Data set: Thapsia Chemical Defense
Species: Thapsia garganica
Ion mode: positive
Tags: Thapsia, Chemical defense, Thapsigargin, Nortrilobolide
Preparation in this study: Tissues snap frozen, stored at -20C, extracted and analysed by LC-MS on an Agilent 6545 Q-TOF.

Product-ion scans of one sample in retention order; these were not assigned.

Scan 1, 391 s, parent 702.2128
73.0463/100,147.0651/26,149.0442/9,207.0324/26,223.0635/30,266.9994/62,281.0517/51,341.0187/68,355.0702/67,356.0725/7

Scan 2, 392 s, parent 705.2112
73.0464/100,75.0436/33,147.0643/33,269.0004/49,281.0531/41,341.0150/30,343.0204/36,356.0677/42,357.0664/54,358.0732/41

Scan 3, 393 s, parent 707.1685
225.0627/1,328.9760/2,344.0136/2,360.0696/1,383.2439/2,404.9793/1,486.1218/1,702.8814/2,703.1008/2,707.1701/100

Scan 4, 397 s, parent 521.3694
45.0187/5,101.0709/58,193.2198/10,491.1658/7,521.3727/100

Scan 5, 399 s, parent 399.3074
45.0325/100,45.0554/7,99.8563/6,225.8862/8

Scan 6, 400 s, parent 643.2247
59.0490/2,309.1549/1,314.2722/1,373.1045/1,376.0954/1,392.0277/1,508.4048/1,639.6835/1,640.6851/1,643.2250/100

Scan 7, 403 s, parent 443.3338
275.1160/28,366.7552/1,443.3277/100

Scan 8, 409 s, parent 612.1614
223.0611/27,281.0510/77,297.0842/100,299.0618/34,355.0684/48,371.0994/51,595.1373/34,595.2467/8,596.1240/9,612.1641/62

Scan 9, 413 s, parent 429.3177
82.0192/3,106.9558/8,230.8838/2,247.1594/30,247.2415/1,252.2090/10,378.1336/14,429.3211/100

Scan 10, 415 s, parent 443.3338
443.2411/29,443.2947/22,443.3338/100,443.4335/4

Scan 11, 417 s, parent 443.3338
261.1296/25,443.3364/100

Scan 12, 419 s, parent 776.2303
207.0306/8,223.0634/12,281.0504/47,297.0824/18,341.0204/15,355.0704/35,371.1007/100,429.0885/30,445.1203/31,503.1088/21

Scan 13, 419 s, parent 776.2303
45.0326/10,73.0461/31,74.0461/8,147.0651/37,207.0343/15,223.0646/14,266.9981/28,281.0495/63,341.0200/85,355.0690/100

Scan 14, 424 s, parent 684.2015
60.0440/9,104.0976/9,157.1222/10,221.0837/27,281.0540/12,341.0181/36,355.0720/56,429.0896/100,430.0889/19,684.2034/43

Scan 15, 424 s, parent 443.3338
348.7697/4,443.3350/100

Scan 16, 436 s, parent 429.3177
156.8796/56,264.9247/97,395.8056/40,426.4996/100

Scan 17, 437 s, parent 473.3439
221.8634/7,473.3470/100

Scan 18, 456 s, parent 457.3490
87.4095/6,457.3497/100

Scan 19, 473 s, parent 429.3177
429.3206/100

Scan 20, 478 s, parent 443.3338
95.0837/22,443.3354/100

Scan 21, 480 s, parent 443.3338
261.1306/21,443.3326/100

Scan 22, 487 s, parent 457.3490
374.8291/10,457.3478/100

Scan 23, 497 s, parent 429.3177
51.0450/81,261.1258/100,261.1573/7

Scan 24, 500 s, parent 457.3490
131.0825/21,311.3500/1,454.9722/12,457.3540/100

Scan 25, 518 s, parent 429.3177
262.4548/4,282.3445/11,429.3161/100

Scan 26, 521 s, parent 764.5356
60.0442/33,102.0915/100,764.5381/38

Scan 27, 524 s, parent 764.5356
60.0441/36,101.0702/4,102.0915/100,764.5388/41

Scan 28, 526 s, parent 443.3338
261.1255/12,443.3336/100

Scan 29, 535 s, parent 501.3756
60.0436/10,501.3778/100

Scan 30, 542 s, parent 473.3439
305.1486/2,473.3428/100

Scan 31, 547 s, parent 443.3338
315.7990/5,443.3368/100

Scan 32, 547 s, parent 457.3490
202.8976/3,457.3535/100

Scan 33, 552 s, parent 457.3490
454.8902/5,457.3474/100

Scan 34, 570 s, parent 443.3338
442.7334/13,443.3332/100,443.4196/8,443.7027/12,443.7376/3

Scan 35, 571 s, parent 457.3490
455.2945/12,457.3497/100

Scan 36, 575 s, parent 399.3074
350.1012/100,350.2041/6

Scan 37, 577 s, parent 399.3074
114.9851/18,312.3101/14,399.3074/100

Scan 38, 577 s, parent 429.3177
249.1526/8,429.3178/100

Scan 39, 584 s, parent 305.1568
60.0439/100,60.0736/5,80.0496/80

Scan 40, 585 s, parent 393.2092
52.0306/34,136.9307/6,393.2085/100
